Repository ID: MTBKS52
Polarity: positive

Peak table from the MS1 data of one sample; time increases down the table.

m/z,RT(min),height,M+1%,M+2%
157.998,0.37,3.0e0,-,-
113.964,0.39,5.2e1,-,-
107.950,0.39,1.0e1,-,-
139.968,0.40,1.5e1,-,-
115.957,0.40,6.1e0,-,-
140.969,0.40,3.0e0,-,-
131.932,0.41,3.0e0,-,-
102.095,0.42,1.1e1,-,-
453.758,0.42,2.0e0,-,-
129.952,0.45,3.0e0,-,-
164.091,0.45,2.0e0,-,-
171.147,0.46,4.1e0,-,-
114.072,0.46,9.6e0,-,-
186.951,0.47,1.7e1,-,-
101.038,0.48,6.1e0,-,-
101.968,0.48,4.6e0,-,-
111.023,0.52,8.1e0,-,-
114.086,0.52,8.0e0,-,-
112.967,0.52,7.8e0,-,-
113.964,0.53,4.4e1,-,-
133.941,0.53,3.0e0,-,-
102.091,0.55,6.9e0,-,-
145.935,0.56,2.4e1,-,-
128.954,0.57,4.3e1,-,-
115.959,0.57,4.1e0,-,-
118.944,0.61,1.1e1,-,-
111.026,0.62,7.5e0,-,-
101.967,0.62,4.1e0,-,-
158.965,0.63,7.5e1,-,-
113.968,0.64,4.8e1,-,-
145.931,0.64,2.2e1,-,-
102.095,0.64,7.1e0,-,-
186.959,0.65,2.6e1,-,-
146.171,0.68,3.8e1,-,-
105.004,0.69,3.9e1,-,-
416.860,0.70,6.2e1,-,-
130.025,0.70,4.6e1,-,-
152.044,0.70,3.1e1,-,-
441.879,0.71,1.1e2,-,-
410.924,0.71,9.7e1,-,-
385.919,0.71,8.0e1,-,-
117.948,0.71,7.0e1,-,-
524.902,0.71,6.0e1,-,-
675.811,0.71,5.3e1,-,-
232.925,0.71,4.7e1,-,-
226.992,0.71,3.9e1,-,-
151.954,0.71,1.9e1,-,-
817.798,0.71,1.8e1,-,-
129.036,0.72,1.0e2,-,-
674.818,0.72,9.4e1,-,-
557.855,0.72,7.0e1,-,-
475.785,0.72,6.8e1,-,-
483.851,0.72,4.8e1,-,-
615.875,0.72,4.0e1,-,-
285.901,0.73,7.4e1,-,-
133.000,0.73,4.4e1,-,-
529.873,0.73,4.1e1,-,-
710.797,0.73,2.4e1,-,-
628.697,0.78,1.0e2,-,-
149.069,0.85,8.1e1,-,-
131.055,0.86,6.4e1,-,-
127.044,0.87,6.5e1,-,-
203.059,0.88,5.2e1,-,-
149.062,0.91,3.6e1,-,-
189.038,0.92,3.9e1,-,-
219.102,0.93,9.7e1,-,-
432.179,0.93,9.6e1,-,-
1227.380,0.93,5.9e1,-,-
106.053,0.93,3.9e1,-,-
643.172,0.94,8.2e1,-,-
696.232,0.94,7.6e1,-,-
381.546,0.95,3.4e1,-,-
455.107,0.96,7.8e1,-,-
799.132,0.96,5.8e1,-,-
776.112,0.96,4.8e1,-,-
1139.261,0.96,8.0e1,-,-
265.019,0.96,6.6e1,-,-
219.028,0.96,2.5e1,-,-
797.124,0.97,1.1e2,-,-
1239.204,0.97,8.6e1,-,-
175.118,0.97,3.2e1,-,-
102.054,0.97,1.9e1,-,-
280.951,0.98,6.2e1,-,-
554.961,1.00,2.6e1,-,-
133.063,1.00,1.4e1,-,-
261.045,1.01,5.8e1,-,-
174.892,1.01,4.3e1,-,-
561.043,1.01,2.1e1,-,-
455.105,1.01,6.9e1,-,-
1033.009,1.02,2.0e1,-,-
433.040,1.02,2.0e1,-,-
1065.308,1.03,3.7e1,-,-
127.039,1.04,5.8e1,-,-
805.169,1.04,4.2e1,-,-
145.060,1.04,3.5e1,-,-
1543.262,1.04,2.3e1,-,-
102.059,1.04,2.0e1,-,-
120.071,1.04,1.0e1,-,-
739.176,1.05,4.9e1,-,-
325.108,1.05,4.9e1,-,-
707.218,1.05,4.5e1,-,-
543.122,1.05,3.6e1,-,-
463.057,1.05,3.0e1,-,-
509.010,1.05,1.3e1,-,-
134.049,1.06,4.1e1,-,-
558.067,1.07,1.4e1,-,-
973.030,1.09,1.1e1,-,-
603.130,1.09,7.4e0,-,-
127.042,1.10,5.4e1,-,-
323.999,1.10,9.7e0,-,-
182.082,1.10,6.1e0,-,-
314.974,1.11,1.0e1,-,-
652.965,1.12,1.1e1,-,-
455.139,1.13,1.8e1,-,-
102.048,1.13,1.5e1,-,-
143.035,1.14,2.1e1,-,-
278.963,1.14,1.2e1,-,-
120.064,1.14,7.1e0,-,-
147.079,1.15,4.2e1,-,-
302.005,1.15,8.1e0,-,-
111.005,1.15,5.1e0,-,-
163.092,1.16,1.6e1,-,-
104.063,1.16,8.3e0,-,-
433.016,1.17,1.4e1,-,-
111.038,1.18,1.3e1,-,-
145.053,1.19,2.7e1,-,-
105.107,1.19,1.3e1,-,-
149.050,1.20,1.8e1,-,-
434.015,1.20,1.3e1,-,-
182.089,1.20,7.1e0,-,-
113.027,1.20,6.1e0,-,-
396.042,1.21,5.5e1,-,-
486.058,1.21,1.3e1,-,-
349.955,1.21,8.1e0,-,-
602.053,1.22,9.1e0,-,-
120.071,1.22,4.9e0,-,-
383.076,1.23,9.3e1,-,-
363.002,1.23,5.1e1,-,-
184.073,1.23,1.1e1,-,-
611.074,1.24,1.1e1,-,-
275.995,1.25,4.1e1,-,-
494.009,1.25,1.8e1,-,-
114.970,1.26,6.6e0,-,-
116.047,1.26,6.4e0,-,-
463.041,1.27,9.1e0,-,-
148.064,1.28,7.1e1,-,-
127.040,1.29,4.8e1,-,-
396.034,1.29,5.2e1,-,-
514.137,1.29,4.9e1,-,-
158.968,1.29,1.9e1,-,-
138.053,1.30,1.3e1,-,-
432.995,1.30,1.2e1,-,-
152.059,1.31,5.4e1,-,-
115.041,1.32,3.3e1,-,-
171.039,1.33,9.6e0,-,-
407.010,1.33,8.4e0,-,-
157.025,1.34,4.0e1,-,-
463.074,1.34,1.3e1,-,-
165.060,1.35,3.8e1,-,-
589.078,1.35,1.9e1,-,-
113.963,1.36,1.6e1,-,-
130.962,1.37,1.1e1,-,-
104.053,1.39,3.6e1,-,-
233.987,1.39,1.3e1,-,-
102.049,1.39,8.8e0,-,-
182.099,1.40,8.8e0,-,-
118.946,1.40,4.1e0,-,-
487.029,1.40,8.8e0,-,-
163.053,1.41,7.1e0,-,-
432.181,1.41,4.1e0,-,-
382.068,1.43,4.5e1,-,-
114.975,1.43,8.1e0,-,-
106.051,1.43,8.1e0,-,-
495.047,1.44,1.7e1,-,-
127.044,1.45,3.2e1,-,-
115.040,1.45,2.0e1,-,-
163.101,1.45,1.1e1,-,-
101.019,1.45,7.3e0,-,-
180.086,1.45,3.0e0,-,-
369.964,1.46,7.1e0,-,-
101.045,1.46,7.1e0,-,-
203.057,1.47,1.1e1,-,-
392.996,1.47,7.1e0,-,-
837.106,1.47,5.1e0,-,-
277.035,1.48,5.0e1,-,-
589.059,1.48,2.4e1,-,-
102.095,1.50,5.2e0,-,-
157.017,1.51,4.8e1,-,-
222.062,1.51,4.6e1,-,-
335.956,1.51,2.6e1,-,-
111.009,1.51,4.4e1,-,-
406.148,1.52,3.4e1,-,-
187.110,1.52,2.3e1,-,-
127.040,1.53,2.5e1,-,-
175.028,1.53,2.3e1,-,-
114.071,1.53,1.3e1,-,-
193.034,1.53,5.1e0,-,-
273.945,1.53,4.1e0,-,-
229.155,1.55,7.7e1,-,-
111.978,1.56,3.0e0,-,-
